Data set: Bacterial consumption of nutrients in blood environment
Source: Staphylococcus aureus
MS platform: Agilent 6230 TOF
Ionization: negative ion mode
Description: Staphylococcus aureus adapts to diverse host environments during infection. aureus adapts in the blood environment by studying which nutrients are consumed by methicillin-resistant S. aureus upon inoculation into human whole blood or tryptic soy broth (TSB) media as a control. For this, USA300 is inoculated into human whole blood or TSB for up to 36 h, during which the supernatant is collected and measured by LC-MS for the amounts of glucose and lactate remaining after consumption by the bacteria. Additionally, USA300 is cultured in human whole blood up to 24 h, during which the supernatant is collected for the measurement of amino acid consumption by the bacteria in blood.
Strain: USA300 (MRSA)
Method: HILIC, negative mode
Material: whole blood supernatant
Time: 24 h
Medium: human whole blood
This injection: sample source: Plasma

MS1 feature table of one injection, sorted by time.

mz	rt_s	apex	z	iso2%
568.852	1297	6.1e3	-	-
358.906	1298	8.0e3	-	-
476.855	1298	6.2e3	-	-
1038.000	1299	8.8e3	-	-
311.909	1299	5.9e3	-	-
360.888	1300	8.8e3	-	-
352.916	1301	9.2e3	-	-
498.838	1301	6.2e3	-	-
1021.626	1302	1.2e4	-	-
250.961	1302	9.8e3	-	-
312.903	1302	8.3e3	-	-
222.949	1302	6.5e3	-	-
290.933	1304	1.1e4	-	-
289.939	1304	1.0e4	-	-
252.929	1304	7.9e3	-	-
217.018	1304	7.7e3	-	-
528.832	1304	6.6e3	-	-
211.958	1306	1.3e4	-	-
398.905	1306	7.7e3	-	-
436.877	1306	7.6e3	-	-
1038.026	1307	7.7e3	-	-
233.923	1307	6.1e3	-	-
90.138	1308	1.4e4	-	-
294.901	1308	1.1e4	-	-
422.858	1308	8.4e3	-	-
236.947	1308	7.7e3	-	-
484.868	1308	7.1e3	-	-
524.825	1308	6.6e3	-	-
222.952	1308	6.4e3	-	-
212.956	1309	1.5e4	-	-
534.862	1310	7.9e3	-	-
157.004	1310	6.7e3	-	-
258.923	1311	9.2e3	-	-
312.905	1311	8.9e3	-	-
268.970	1311	6.0e3	-	-
262.931	1312	1.3e4	-	-
250.957	1312	9.0e3	-	-
236.950	1312	7.4e3	-	-
195.937	1314	9.8e3	-	-
424.889	1314	7.0e3	-	-
